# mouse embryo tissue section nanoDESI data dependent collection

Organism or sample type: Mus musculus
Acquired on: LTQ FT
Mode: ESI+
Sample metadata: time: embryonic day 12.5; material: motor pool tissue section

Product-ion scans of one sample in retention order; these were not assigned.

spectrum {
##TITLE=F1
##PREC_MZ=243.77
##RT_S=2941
82.967 = 13; 106.938 = 15; 112.010 = 5; 141.054 = 7;
145.058 = 10; 155.130 = 6; 174.943 = 100; 176.107 = 12;
183.199 = 6; 184.920 = 9; 185.976 = 12; 197.169 = 10;
198.937 = 37; 207.979 = 6; 211.150 = 16; 212.071 = 4;
225.076 = 17; 226.178 = 11
}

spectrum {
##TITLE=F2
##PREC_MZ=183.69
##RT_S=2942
60.076 = 4; 69.064 = 2; 71.062 = 1; 83.119 = 1;
86.105 = 25; 105.112 = 2; 109.119 = 1; 114.986 = 3;
123.094 = 3; 125.064 = 100; 137.139 = 2; 139.000 = 2;
141.051 = 2; 151.077 = 4; 151.995 = 1; 165.046 = 14;
166.075 = 7
}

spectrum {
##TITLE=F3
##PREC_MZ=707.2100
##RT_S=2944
451.516 = 21; 463.190 = 22; 477.411 = 16; 505.879 = 21;
571.685 = 18; 587.481 = 30; 614.571 = 31; 617.578 = 22;
646.360 = 100; 647.450 = 99; 672.339 = 49; 673.526 = 88;
674.431 = 53; 675.521 = 95; 687.693 = 33; 688.567 = 29;
689.618 = 24; 705.705 = 32
}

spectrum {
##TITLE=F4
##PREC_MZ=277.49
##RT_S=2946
150.885 = 82; 157.177 = 18; 163.007 = 32; 164.851 = 27;
177.051 = 13; 179.213 = 12; 203.187 = 58; 205.164 = 13;
209.033 = 42; 213.845 = 14; 216.957 = 30; 219.101 = 54;
231.124 = 50; 233.100 = 25; 240.985 = 12; 245.261 = 68;
259.015 = 100; 260.008 = 36
}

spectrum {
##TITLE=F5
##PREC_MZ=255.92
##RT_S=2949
120.083 = 19; 125.052 = 35; 138.969 = 18; 164.910 = 27;
169.069 = 25; 178.969 = 12; 180.170 = 12; 182.833 = 36;
187.163 = 52; 188.071 = 38; 195.148 = 29; 197.019 = 21;
209.170 = 35; 211.070 = 59; 213.177 = 30; 223.189 = 75;
237.059 = 100; 238.069 = 42
}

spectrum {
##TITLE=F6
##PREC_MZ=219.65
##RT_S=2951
82.947 = 17; 91.039 = 8; 105.031 = 10; 133.094 = 6;
135.132 = 7; 141.063 = 10; 144.962 = 42; 147.080 = 10;
151.004 = 77; 159.149 = 28; 173.117 = 100; 174.213 = 9;
175.108 = 17; 177.146 = 7; 187.119 = 7; 190.979 = 24;
201.015 = 33; 202.025 = 12
}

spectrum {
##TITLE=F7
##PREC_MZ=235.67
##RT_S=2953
98.946 = 32; 104.942 = 14; 120.973 = 8; 151.100 = 9;
158.943 = 14; 160.932 = 11; 163.115 = 100; 167.060 = 26;
175.045 = 27; 177.078 = 36; 179.028 = 8; 189.112 = 28;
190.088 = 8; 191.089 = 18; 200.084 = 19; 203.225 = 47;
217.071 = 42; 218.159 = 15
}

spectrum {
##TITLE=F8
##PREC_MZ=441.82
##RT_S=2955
171.111 = 7; 299.233 = 3; 305.026 = 4; 315.170 = 56;
316.247 = 9; 328.018 = 3; 357.123 = 3; 373.011 = 16;
373.922 = 4; 383.258 = 6; 395.008 = 6; 399.261 = 100;
408.323 = 9; 409.326 = 6; 413.359 = 10; 415.401 = 6;
423.122 = 6; 423.827 = 7
}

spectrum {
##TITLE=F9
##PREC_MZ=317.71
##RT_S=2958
167.029 = 72; 170.078 = 65; 191.053 = 26; 199.982 = 8;
203.199 = 8; 213.070 = 7; 228.060 = 15; 239.222 = 9;
249.029 = 27; 254.978 = 12; 256.311 = 100; 271.047 = 68;
273.248 = 11; 274.189 = 20; 281.161 = 8; 285.185 = 12;
299.020 = 44; 300.212 = 20
}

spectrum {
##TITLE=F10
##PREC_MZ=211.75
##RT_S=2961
80.941 = 16; 114.130 = 38; 122.951 = 41; 125.112 = 16;
136.992 = 14; 139.083 = 12; 149.137 = 9; 150.957 = 25;
164.897 = 100; 165.983 = 16; 167.053 = 69; 168.145 = 11;
175.179 = 11; 179.094 = 43; 183.041 = 17; 193.131 = 82;
194.129 = 55; 195.076 = 17
}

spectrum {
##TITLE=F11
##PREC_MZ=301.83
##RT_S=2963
164.990 = 12; 167.112 = 14; 171.138 = 19; 181.098 = 14;
186.052 = 12; 187.093 = 11; 233.041 = 66; 240.258 = 25;
241.132 = 22; 243.017 = 17; 245.110 = 45; 255.176 = 100;
256.096 = 16; 257.122 = 28; 269.154 = 23; 273.012 = 14;
283.078 = 53; 284.218 = 24
}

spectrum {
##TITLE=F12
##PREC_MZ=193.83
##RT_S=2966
79.002 = 4; 90.966 = 5; 105.116 = 5; 124.942 = 20;
133.038 = 10; 134.152 = 3; 135.045 = 100; 136.006 = 9;
137.029 = 3; 147.053 = 4; 148.072 = 6; 149.015 = 14;
151.133 = 4; 160.995 = 8; 165.121 = 4; 175.071 = 76;
176.078 = 26; 177.004 = 21
}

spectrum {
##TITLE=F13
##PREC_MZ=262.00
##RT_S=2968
123.102 = 12; 134.930 = 100; 147.161 = 13; 148.077 = 17;
150.035 = 23; 164.163 = 19; 189.202 = 16; 192.947 = 39;
200.209 = 63; 201.169 = 32; 203.130 = 88; 217.064 = 17;
218.214 = 16; 229.146 = 40; 233.047 = 21; 243.127 = 68;
244.175 = 42; 245.182 = 15
}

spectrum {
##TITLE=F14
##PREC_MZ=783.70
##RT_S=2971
577.601 = 3; 599.524 = 22; 600.558 = 11; 601.676 = 3;
723.454 = 100; 724.495 = 34; 725.487 = 10
}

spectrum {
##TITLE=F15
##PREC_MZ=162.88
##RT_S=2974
60.030 = 90; 61.021 = 3; 62.963 = 2; 84.954 = 10;
89.081 = 1; 101.980 = 26; 102.941 = 100; 104.024 = 5;
105.055 = 3; 106.991 = 3; 116.007 = 2; 121.081 = 1;
131.166 = 1; 135.055 = 1; 144.044 = 5; 145.038 = 6
}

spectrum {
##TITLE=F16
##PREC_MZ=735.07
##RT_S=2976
283.176 = 8; 477.439 = 13; 478.446 = 33; 479.572 = 24;
496.506 = 19; 573.651 = 7; 615.645 = 9; 658.748 = 9;
660.517 = 12; 674.789 = 9; 675.530 = 35; 691.227 = 8;
700.547 = 13; 701.597 = 100; 702.594 = 33; 703.570 = 87;
716.407 = 11; 717.527 = 11
}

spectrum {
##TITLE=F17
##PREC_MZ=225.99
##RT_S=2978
91.014 = 9; 125.090 = 2; 141.048 = 24; 159.005 = 91;
162.044 = 3; 165.111 = 8; 167.048 = 4; 179.088 = 5;
181.122 = 10; 183.158 = 100; 193.065 = 11; 194.200 = 3;
195.046 = 10; 199.014 = 3; 207.099 = 17; 208.122 = 6;
209.023 = 7; 210.094 = 6
}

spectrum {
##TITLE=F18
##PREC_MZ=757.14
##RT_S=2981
441.487 = 2; 478.458 = 1; 500.530 = 1; 551.585 = 5;
552.666 = 2; 571.645 = 2; 572.702 = 9; 573.571 = 23;
574.687 = 8; 695.715 = 5; 696.720 = 45; 697.529 = 100;
698.458 = 33
}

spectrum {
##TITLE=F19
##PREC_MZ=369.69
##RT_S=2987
222.156 = 5; 241.190 = 8; 243.159 = 4; 256.229 = 4;
257.069 = 4; 280.218 = 4; 281.184 = 4; 301.146 = 12;
310.134 = 5; 311.064 = 5; 322.958 = 8; 324.379 = 100;
326.831 = 4; 329.311 = 4; 333.292 = 4; 337.337 = 22;
351.035 = 10; 352.240 = 7
}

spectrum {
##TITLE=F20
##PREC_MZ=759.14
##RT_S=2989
478.414 = 3; 479.485 = 1; 501.375 = 2; 503.387 = 2;
504.439 = 1; 529.534 = 1; 552.592 = 4; 573.364 = 3;
574.490 = 18; 575.504 = 6; 697.876 = 31; 698.531 = 100;
699.501 = 35; 700.478 = 4; 727.591 = 3
}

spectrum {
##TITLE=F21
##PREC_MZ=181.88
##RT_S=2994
69.030 = 6; 83.068 = 3; 101.061 = 2; 103.044 = 5;
114.143 = 3; 121.035 = 5; 123.018 = 100; 123.995 = 5;
135.108 = 4; 136.119 = 25; 136.925 = 4; 137.975 = 4;
139.059 = 4; 149.158 = 6; 150.184 = 3; 163.086 = 21;
164.104 = 15; 165.051 = 82
}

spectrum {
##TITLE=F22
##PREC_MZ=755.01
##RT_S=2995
549.564 = 3; 550.710 = 1; 571.511 = 28; 572.574 = 7;
695.402 = 100; 696.442 = 22
}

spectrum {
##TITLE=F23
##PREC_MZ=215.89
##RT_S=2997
90.051 = 13; 101.038 = 11; 125.070 = 7; 127.102 = 39;
136.031 = 73; 137.049 = 9; 141.152 = 24; 157.099 = 12;
169.135 = 36; 170.055 = 15; 171.017 = 12; 183.002 = 28;
184.067 = 8; 185.193 = 6; 186.951 = 7; 197.161 = 66;
198.088 = 100; 199.218 = 17
}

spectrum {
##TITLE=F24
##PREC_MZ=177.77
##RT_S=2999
62.983 = 15; 80.996 = 4; 95.064 = 3; 104.973 = 5;
107.126 = 6; 118.101 = 8; 118.955 = 2; 131.017 = 11;
132.156 = 2; 132.959 = 14; 134.038 = 5; 135.149 = 14;
143.051 = 2; 149.064 = 100; 150.118 = 12; 159.044 = 23;
160.056 = 25; 161.090 = 41
}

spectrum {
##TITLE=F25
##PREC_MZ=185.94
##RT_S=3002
87.093 = 3; 92.995 = 2; 99.038 = 2; 109.054 = 2;
125.088 = 22; 126.092 = 18; 127.070 = 4; 139.151 = 4;
141.078 = 5; 143.015 = 3; 149.174 = 2; 153.038 = 32;
154.066 = 3; 155.155 = 2; 157.039 = 9; 167.052 = 68;
167.982 = 100; 169.046 = 3
}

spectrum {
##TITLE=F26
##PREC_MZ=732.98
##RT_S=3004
475.266 = 25; 477.345 = 30; 478.360 = 24; 549.528 = 26;
591.632 = 24; 655.338 = 24; 664.257 = 29; 671.440 = 25;
672.417 = 45; 673.492 = 76; 674.497 = 37; 686.814 = 23;
688.501 = 24; 698.704 = 30; 699.679 = 39; 700.682 = 38;
701.628 = 100; 715.467 = 36
}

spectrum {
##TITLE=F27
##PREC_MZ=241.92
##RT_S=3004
112.075 = 18; 151.040 = 11; 153.058 = 26; 155.021 = 17;
162.999 = 14; 169.019 = 10; 172.977 = 16; 174.962 = 19;
181.088 = 66; 195.164 = 29; 197.060 = 61; 199.215 = 8;
205.003 = 17; 209.076 = 100; 210.110 = 10; 223.061 = 80;
224.034 = 55; 225.116 = 16
}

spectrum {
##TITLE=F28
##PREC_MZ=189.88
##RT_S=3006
60.057 = 4; 123.960 = 7; 125.038 = 4; 126.063 = 5;
129.118 = 6; 130.085 = 23; 142.969 = 11; 144.158 = 100;
145.046 = 15; 146.143 = 3; 147.165 = 6; 155.140 = 5;
157.051 = 6; 159.930 = 4; 161.130 = 3; 171.077 = 27;
172.154 = 81; 173.028 = 67
}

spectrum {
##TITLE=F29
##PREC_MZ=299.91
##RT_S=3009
170.087 = 9; 179.129 = 8; 180.975 = 12; 211.006 = 65;
212.125 = 8; 213.070 = 13; 225.106 = 30; 230.804 = 11;
240.891 = 9; 253.108 = 20; 254.180 = 7; 255.091 = 36;
256.088 = 9; 267.091 = 10; 271.095 = 100; 272.206 = 7;
281.175 = 21; 282.166 = 16
}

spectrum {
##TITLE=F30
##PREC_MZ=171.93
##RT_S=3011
69.014 = 4; 83.082 = 4; 109.027 = 5; 110.039 = 30;
111.074 = 28; 112.105 = 4; 123.896 = 3; 125.004 = 9;
126.034 = 3; 127.151 = 4; 129.063 = 3; 135.150 = 6;
139.011 = 18; 142.969 = 3; 151.855 = 3; 153.083 = 100;
154.062 = 27; 155.062 = 5
}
